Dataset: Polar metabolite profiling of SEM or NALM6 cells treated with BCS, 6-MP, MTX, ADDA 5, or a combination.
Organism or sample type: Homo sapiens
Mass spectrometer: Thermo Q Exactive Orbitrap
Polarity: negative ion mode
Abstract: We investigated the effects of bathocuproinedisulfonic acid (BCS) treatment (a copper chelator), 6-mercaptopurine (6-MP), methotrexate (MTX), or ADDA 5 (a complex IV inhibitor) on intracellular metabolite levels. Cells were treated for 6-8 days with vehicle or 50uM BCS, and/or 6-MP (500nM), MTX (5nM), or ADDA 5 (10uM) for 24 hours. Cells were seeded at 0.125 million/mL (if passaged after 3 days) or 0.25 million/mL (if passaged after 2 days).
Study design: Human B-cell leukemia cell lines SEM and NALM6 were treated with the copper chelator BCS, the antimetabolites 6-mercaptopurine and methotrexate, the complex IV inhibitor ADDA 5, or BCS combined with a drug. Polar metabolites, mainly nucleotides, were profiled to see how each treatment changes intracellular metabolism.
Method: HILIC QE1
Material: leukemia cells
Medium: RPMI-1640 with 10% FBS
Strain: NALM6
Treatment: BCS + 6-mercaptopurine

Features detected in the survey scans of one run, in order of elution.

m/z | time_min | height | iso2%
243.985 | 4.68 | 1.4e6 | -
261.668 | 4.70 | 2.2e6 | -
261.660 | 4.70 | 1.6e6 | -
228.979 | 4.71 | 6.5e6 | -
812.922 | 4.71 | 4.2e6 | -
395.008 | 4.71 | 3.1e6 | -
286.972 | 4.71 | 1.5e6 | -
364.062 | 4.71 | 1.4e6 | -
426.955 | 4.73 | 4.4e6 | -
426.938 | 4.73 | 3.2e6 | -
290.991 | 4.73 | 1.4e6 | -
394.916 | 4.73 | 9.0e5 | -
413.084 | 4.75 | 2.0e6 | -
367.007 | 4.79 | 3.0e6 | -
85.004 | 4.79 | 1.9e6 | -
274.001 | 4.79 | 1.6e6 | -
139.023 | 4.79 | 1.3e6 | -
258.091 | 4.79 | 1.3e6 | -
258.023 | 4.79 | 1.1e6 | -
258.012 | 4.79 | 9.2e5 | -
259.970 | 4.79 | 8.1e5 | -
167.005 | 4.81 | 5.9e6 | -
137.105 | 4.81 | 3.8e6 | -
185.969 | 4.81 | 1.6e6 | -
183.000 | 4.81 | 1.3e6 | -
184.979 | 4.81 | 1.0e6 | -
80.965 | 4.81 | 9.1e5 | -
339.083 | 4.81 | 5.4e5 | -
394.944 | 4.84 | 6.6e6 | -
87.883 | 4.84 | 6.5e6 | -
322.981 | 4.84 | 5.0e6 | -
229.977 | 4.84 | 3.6e6 | -
474.922 | 4.84 | 3.6e6 | -
365.975 | 4.84 | 3.5e6 | -
458.928 | 4.84 | 3.5e6 | -
272.003 | 4.84 | 3.3e6 | -
382.966 | 4.84 | 3.1e6 | -
460.961 | 4.84 | 2.9e6 | -
347.043 | 4.84 | 2.9e6 | -
378.971 | 4.84 | 2.5e6 | -
398.957 | 4.84 | 2.3e6 | -
476.956 | 4.84 | 2.3e6 | -
547.954 | 4.84 | 2.3e6 | -
366.971 | 4.84 | 2.2e6 | -
395.008 | 4.84 | 2.2e6 | -
185.987 | 4.84 | 2.1e6 | -
233.972 | 4.84 | 2.1e6 | -
94.981 | 4.84 | 2.0e6 | -
338.976 | 4.84 | 1.5e6 | -
379.979 | 4.84 | 1.5e6 | -
108.022 | 4.84 | 1.5e6 | -
229.083 | 4.84 | 1.3e6 | -
365.994 | 4.84 | 1.3e6 | -
321.985 | 4.84 | 1.3e6 | -
394.755 | 4.84 | 1.2e6 | -
506.949 | 4.84 | 1.2e6 | -
607.939 | 4.84 | 1.1e6 | -
349.980 | 4.84 | 1.1e6 | -
338.958 | 4.84 | 1.0e6 | -
443.095 | 4.84 | 8.8e5 | -
396.934 | 4.84 | 8.4e5 | -
165.997 | 4.84 | 7.9e5 | -
139.994 | 4.84 | 6.7e5 | -
393.983 | 4.84 | 6.5e5 | -
383.977 | 4.84 | 6.2e5 | -
244.008 | 4.84 | 6.1e5 | -
343.967 | 4.84 | 6.0e5 | -
259.018 | 4.84 | 6.0e5 | -
408.981 | 4.84 | 6.0e5 | -
250.065 | 4.84 | 5.9e5 | -
121.041 | 4.84 | 5.8e5 | -
366.987 | 4.84 | 5.6e5 | -
146.046 | 4.84 | 5.5e5 | -
321.002 | 4.84 | 5.3e5 | -
263.998 | 4.84 | 4.9e5 | -
294.994 | 4.84 | 4.7e5 | -
291.009 | 4.84 | 4.6e5 | -
586.993 | 4.86 | 4.0e6 | -
351.012 | 4.86 | 3.5e6 | -
416.947 | 4.86 | 2.8e6 | -
609.955 | 4.86 | 2.5e6 | -
380.987 | 4.86 | 2.3e6 | -
591.945 | 4.86 | 2.1e6 | -
597.955 | 4.86 | 1.8e6 | -
584.977 | 4.86 | 5.1e5 | -
135.057 | 4.87 | 7.8e5 | -
169.008 | 4.87 | 7.5e5 | -
161.036 | 4.87 | 6.8e5 | -
136.004 | 4.87 | 5.8e5 | -
177.031 | 4.87 | 5.1e5 | -
173.026 | 4.87 | 4.9e5 | -
259.046 | 4.87 | 4.7e5 | -
182.046 | 4.87 | 4.6e5 | -
131.091 | 4.89 | 5.3e5 | -
128.035 | 4.92 | 5.3e6 | -
588.990 | 4.92 | 5.0e5 | -
449.075 | 4.94 | 1.3e6 | -
594.980 | 4.94 | 1.3e6 | -
346.047 | 4.94 | 6.8e5 | -
395.023 | 4.94 | 4.8e5 | -
